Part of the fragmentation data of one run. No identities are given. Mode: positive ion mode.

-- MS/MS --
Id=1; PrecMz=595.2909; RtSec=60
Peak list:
59.0641; 7
59.0741; 1
195.0373; 4
386.9067; 2
401.1754; 1
401.1989; 18
401.2815; 2
451.2104; 3
539.2284; 12
595.2893; 100

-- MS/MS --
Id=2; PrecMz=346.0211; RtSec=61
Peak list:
99.0918; 4
141.1059; 5
154.0312; 5
172.9847; 7
214.0522; 11
284.0122; 7
284.0268; 7
302.0281; 13
302.0475; 6
346.0228; 100

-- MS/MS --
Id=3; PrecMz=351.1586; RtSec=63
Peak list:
149.0225; 8
193.0648; 50
221.0949; 14
231.0803; 16
233.0617; 10
259.0786; 9
262.0532; 8
276.2169; 7
277.0847; 100
351.1585; 24

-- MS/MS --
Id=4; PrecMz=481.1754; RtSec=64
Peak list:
113.0026; 3
165.0277; 2
181.0239; 2
195.0415; 16
227.0457; 3
256.9745; 3
313.1259; 7
369.0520; 9
425.1126; 64
481.1798; 100

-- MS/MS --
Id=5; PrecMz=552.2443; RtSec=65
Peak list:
116.9685; 13
134.9797; 2
195.0359; 100
358.2169; 52
552.2468; 20

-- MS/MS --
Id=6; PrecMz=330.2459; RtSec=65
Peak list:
91.0555; 38
123.1165; 14
149.0240; 100
193.1939; 19
205.0918; 18
217.1971; 30
239.0806; 19
289.1488; 18
313.1399; 44
313.2227; 83

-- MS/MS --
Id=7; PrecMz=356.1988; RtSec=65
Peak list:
58.0755; 14
84.0879; 7
182.0266; 7
227.0456; 28
256.9745; 15
283.1116; 85
314.9919; 10
339.1734; 70
339.2051; 14
356.2005; 100

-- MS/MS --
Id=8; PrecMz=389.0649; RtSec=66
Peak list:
116.9688; 35
134.9792; 5
195.0359; 100
371.0544; 14
389.0636; 6

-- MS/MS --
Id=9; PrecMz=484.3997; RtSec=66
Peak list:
245.2267; 10
403.3522; 42
403.3602; 13
413.3417; 88
424.1396; 34
431.3567; 100
431.3954; 27
449.3502; 14
449.3734; 59
467.3711; 75

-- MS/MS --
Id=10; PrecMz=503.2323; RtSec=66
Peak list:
59.0699; 10
116.9703; 13
195.0362; 45
217.0990; 20
235.1080; 8
253.0873; 12
339.9720; 10
442.9894; 14
443.9980; 8
503.2323; 100

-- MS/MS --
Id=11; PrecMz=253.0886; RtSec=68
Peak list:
59.0636; 45
88.9377; 3
114.9526; 3
116.9684; 72
134.9783; 6
152.9876; 2
195.0358; 100
253.0908; 9

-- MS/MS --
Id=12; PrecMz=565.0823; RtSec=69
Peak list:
116.9672; 3
195.0356; 29
268.9484; 4
310.9984; 7
329.0067; 16
353.0384; 2
371.0549; 100
565.0826; 10

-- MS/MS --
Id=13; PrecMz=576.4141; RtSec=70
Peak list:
195.0364; 8
203.0950; 6
233.1935; 7
277.2151; 5
281.1645; 7
447.2553; 9
485.2818; 7
516.1734; 9
559.3842; 29
576.4083; 100

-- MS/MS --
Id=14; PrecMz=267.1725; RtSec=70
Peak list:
80.9759; 5
98.9858; 100
155.0474; 27
211.1098; 25
267.1727; 27

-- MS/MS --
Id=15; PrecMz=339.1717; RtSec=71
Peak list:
60.0857; 4
98.9758; 37
158.9959; 10
195.0401; 11
227.0536; 81
256.1314; 8
256.9638; 100
283.1122; 33
339.1707; 34

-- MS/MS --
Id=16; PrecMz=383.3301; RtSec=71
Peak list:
109.1020; 2
183.1165; 1
201.1309; 1
301.1423; 12
301.1625; 2
322.9961; 2
323.0273; 3
339.0008; 2
383.3297; 100

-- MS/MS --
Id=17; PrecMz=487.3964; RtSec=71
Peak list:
148.8887; 7
232.9820; 46
281.2488; 41
366.9523; 35
427.0210; 100
427.1309; 25
434.3621; 25
469.3405; 13
487.3944; 40

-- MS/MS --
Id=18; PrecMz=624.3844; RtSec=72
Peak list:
184.0745; 4
184.0803; 4
358.2168; 100
503.1895; 22
521.1265; 10
542.3104; 5
564.1324; 8
564.2513; 13
566.3408; 10

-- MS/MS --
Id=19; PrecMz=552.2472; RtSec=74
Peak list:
58.0698; 2
116.9682; 20
195.0354; 100
327.1702; 3
357.0837; 4
358.2162; 66
494.3129; 8
552.2444; 31

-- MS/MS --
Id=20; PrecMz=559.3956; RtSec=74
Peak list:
86.1020; 2
233.9810; 1
330.2187; 2
500.2193; 13
542.2179; 3
559.3944; 100

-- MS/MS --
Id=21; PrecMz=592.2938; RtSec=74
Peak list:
104.1089; 4
293.1758; 6
417.1668; 4
429.1752; 4
473.1918; 4
476.2466; 7
532.2681; 13
533.2635; 11
575.2380; 20
592.2906; 100

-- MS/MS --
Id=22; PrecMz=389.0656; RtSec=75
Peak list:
116.9686; 39
134.9788; 5
152.9891; 2
195.0361; 100
371.0532; 18
389.0663; 5

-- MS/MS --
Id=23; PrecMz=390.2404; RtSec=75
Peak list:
116.9686; 52
117.9725; 20
134.9787; 7
152.9909; 3
195.0363; 100
196.0397; 96
306.1826; 10
330.0139; 3
372.0578; 39
390.2402; 31

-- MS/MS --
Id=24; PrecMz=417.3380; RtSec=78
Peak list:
97.0773; 4
143.0900; 10
177.1302; 22
381.3212; 33
399.3276; 100

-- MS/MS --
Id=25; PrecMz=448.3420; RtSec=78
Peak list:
60.0875; 3
85.0296; 3
162.0383; 2
195.0346; 18
392.1131; 3
448.3397; 100

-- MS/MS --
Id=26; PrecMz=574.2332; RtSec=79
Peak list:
117.0067; 3
135.0186; 5
176.0099; 18
204.0415; 18
222.0529; 3
304.0945; 2
323.1794; 2
353.1852; 7
368.0676; 31
574.2317; 100

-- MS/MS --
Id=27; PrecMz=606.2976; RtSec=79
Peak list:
104.1064; 2
367.1847; 7
412.0377; 4
455.1911; 3
547.2343; 24
548.3284; 7
550.2773; 1
606.2941; 100

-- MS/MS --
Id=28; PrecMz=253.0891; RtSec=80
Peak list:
59.0635; 38
88.9374; 4
114.9527; 4
116.9683; 73
134.9792; 8
152.9879; 3
195.0358; 100
253.0872; 14

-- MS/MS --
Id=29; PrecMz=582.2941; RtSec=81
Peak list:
104.1080; 6
162.9451; 1
296.1115; 2
343.1955; 7
388.2270; 3
388.2354; 1
523.2166; 20
523.2404; 2
526.2661; 2
582.2940; 100

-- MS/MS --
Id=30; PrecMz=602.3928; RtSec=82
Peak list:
104.1077; 4
184.0728; 10
526.3345; 4
544.3382; 100
602.3893; 5

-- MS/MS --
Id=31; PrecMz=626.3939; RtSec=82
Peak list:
104.1083; 4
184.0737; 5
184.0918; 3
195.0361; 5
319.1905; 7
503.1971; 3
505.1980; 5
568.3395; 100
568.3734; 5
626.3952; 4

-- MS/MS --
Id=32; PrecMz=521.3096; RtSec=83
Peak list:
86.0980; 4
104.1083; 24
105.1118; 5
125.0006; 8
166.0629; 3
184.0735; 100
185.0765; 26
338.2791; 3
503.3326; 37
519.6954; 4

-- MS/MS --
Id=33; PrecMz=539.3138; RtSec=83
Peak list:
104.1072; 12
125.0007; 4
184.0738; 15
240.0956; 6
319.1981; 15
337.2765; 6
455.1867; 16
502.3243; 19
509.7951; 17
539.3141; 100

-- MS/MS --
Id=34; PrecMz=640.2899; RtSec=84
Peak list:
262.0774; 3
274.9614; 4
524.2457; 3
537.1932; 43
542.3226; 5
558.2902; 8
580.1564; 5
580.2702; 8
596.2128; 3
640.2884; 100

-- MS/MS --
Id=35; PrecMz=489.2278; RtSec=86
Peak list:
59.0641; 70
195.0338; 2
294.9869; 11
400.9921; 6
429.0129; 3
429.0241; 6
433.1296; 3
489.2273; 100

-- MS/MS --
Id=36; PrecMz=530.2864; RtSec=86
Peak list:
203.1865; 5
269.2292; 6
389.2692; 100
429.1666; 5
455.1938; 4
471.2522; 13
479.1831; 19
497.1968; 6
520.3408; 8
530.2904; 98

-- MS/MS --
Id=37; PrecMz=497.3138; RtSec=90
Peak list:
86.0991; 2
125.0010; 6
184.0735; 100
185.0764; 32
479.3326; 6

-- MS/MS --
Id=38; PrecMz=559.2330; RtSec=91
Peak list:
223.0524; 7
271.2073; 3
279.1159; 4
297.1259; 5
335.1796; 4
353.1878; 4
430.0823; 8
486.1450; 19
542.2078; 100
559.2332; 12

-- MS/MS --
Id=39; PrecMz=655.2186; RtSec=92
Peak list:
146.8746; 3
232.9860; 6
324.9078; 14
427.0136; 100
445.0288; 11
461.2117; 3
551.3370; 2
655.2197; 66

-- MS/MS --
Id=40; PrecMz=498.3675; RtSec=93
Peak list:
86.0969; 2
124.9997; 7
184.0738; 100
185.0769; 47
186.0780; 36
480.3391; 10
496.7769; 3

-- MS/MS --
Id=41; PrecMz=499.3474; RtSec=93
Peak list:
125.0103; 3
184.0733; 25
185.0758; 15
186.0784; 28
187.0823; 5
195.0399; 7
217.0186; 4
481.1130; 3
481.3469; 6
499.3483; 100

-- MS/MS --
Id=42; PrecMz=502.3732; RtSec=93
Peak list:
133.0857; 5
232.9840; 7
291.2343; 9
313.2755; 7
319.2864; 4
359.2068; 18
443.2756; 17
461.1942; 28
485.3470; 39
502.3689; 100

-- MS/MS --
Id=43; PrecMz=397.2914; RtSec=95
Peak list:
89.0631; 31
149.0248; 100
150.0287; 55
165.0873; 22
213.1584; 38
217.0156; 10
271.1535; 50
271.1665; 32
277.0349; 54
380.2065; 42

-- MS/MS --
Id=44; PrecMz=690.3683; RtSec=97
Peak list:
104.1081; 2
184.0735; 10
478.3297; 6
496.3404; 100
690.3701; 14

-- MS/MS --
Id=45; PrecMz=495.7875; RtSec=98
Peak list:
104.1082; 12
125.0041; 3
184.0731; 100
258.1103; 4
313.2640; 3
419.2686; 15
441.3712; 3
477.3888; 9
478.3322; 82

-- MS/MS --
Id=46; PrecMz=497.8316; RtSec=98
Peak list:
86.0982; 6
104.1077; 23
105.1119; 5
125.0010; 12
184.0735; 100
185.0773; 24
313.2743; 3
314.2767; 6
420.2592; 4
479.3330; 36

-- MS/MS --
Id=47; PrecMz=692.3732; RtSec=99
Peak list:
104.1063; 4
184.0724; 15
185.0794; 6
186.0792; 4
496.3403; 15
497.3429; 46
498.3457; 100
589.1807; 24
632.2757; 3
692.3800; 28

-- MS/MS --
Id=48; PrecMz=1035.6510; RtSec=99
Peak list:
459.2527; 11
496.3381; 2
497.3446; 2
510.3561; 2
518.3231; 18
788.0027; 3
875.4946; 1
1013.6605; 17
1015.6190; 3
1035.6566; 100

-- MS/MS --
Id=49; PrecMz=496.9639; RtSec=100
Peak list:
86.0985; 5
104.1086; 19
125.0005; 11
166.0647; 3
184.0741; 100
258.1083; 2
313.2763; 8
478.3304; 35
479.3360; 3
494.7743; 4

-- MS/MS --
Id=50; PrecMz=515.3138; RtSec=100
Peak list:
104.1085; 14
162.9462; 4
313.2758; 4
419.2635; 3
431.1845; 8
475.2110; 3
478.2645; 5
478.3305; 18
485.7790; 9
515.3160; 100

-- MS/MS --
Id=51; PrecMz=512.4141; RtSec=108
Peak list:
133.0890; 7
184.0748; 100
185.0777; 84
186.0813; 39
318.1263; 15
431.4011; 13
495.3849; 67
495.4084; 37
512.4207; 52

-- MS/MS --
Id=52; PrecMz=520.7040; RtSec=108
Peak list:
104.1092; 18
184.0730; 100
502.3397; 24
502.4118; 18

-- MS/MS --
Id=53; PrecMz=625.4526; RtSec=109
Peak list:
104.1093; 12
184.0745; 1
195.0369; 2
237.0828; 2
504.3614; 1
528.3258; 5
565.2962; 2
584.2645; 1
590.4111; 1
625.4554; 100

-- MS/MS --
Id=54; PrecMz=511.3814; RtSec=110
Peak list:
104.1081; 4
125.0005; 7
184.0735; 100
185.0748; 31
390.9714; 3
451.1569; 5
493.3597; 6
509.7339; 4

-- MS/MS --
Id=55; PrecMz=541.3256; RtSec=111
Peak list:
104.1074; 38
240.1006; 32
339.2812; 38
457.2153; 44
504.3446; 100
504.3609; 23
511.7879; 23
511.7976; 52

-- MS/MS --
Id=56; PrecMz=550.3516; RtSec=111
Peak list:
59.0642; 15
59.0764; 3
86.0986; 4
183.0488; 7
184.0737; 75
229.0068; 11
435.1618; 13
435.1842; 4
491.2373; 7
550.3512; 100

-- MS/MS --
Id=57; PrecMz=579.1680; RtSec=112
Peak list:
117.0106; 10
279.1112; 7
279.1314; 2
335.1728; 3
385.0723; 2
433.1556; 4
519.2264; 2
523.1038; 2
549.1613; 31
579.1697; 100

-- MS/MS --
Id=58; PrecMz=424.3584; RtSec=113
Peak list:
149.0224; 27
230.2505; 18
304.2244; 27
323.1911; 100
341.2003; 27
364.2820; 16
383.2142; 17
388.3346; 21
407.3393; 90
424.3637; 56

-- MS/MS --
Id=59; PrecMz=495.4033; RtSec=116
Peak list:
183.0451; 15
229.0041; 33
319.1986; 13
379.0994; 17
435.1738; 100
441.3690; 15
453.1838; 23
477.1862; 49
477.3996; 23
495.4044; 55

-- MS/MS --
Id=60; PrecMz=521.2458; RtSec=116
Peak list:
112.9980; 5
195.0270; 9
213.0514; 30
259.0103; 28
465.1850; 100

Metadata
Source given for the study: Homo sapiens/Rattus norvegicus
Method: QTOF positive mode
Dataset: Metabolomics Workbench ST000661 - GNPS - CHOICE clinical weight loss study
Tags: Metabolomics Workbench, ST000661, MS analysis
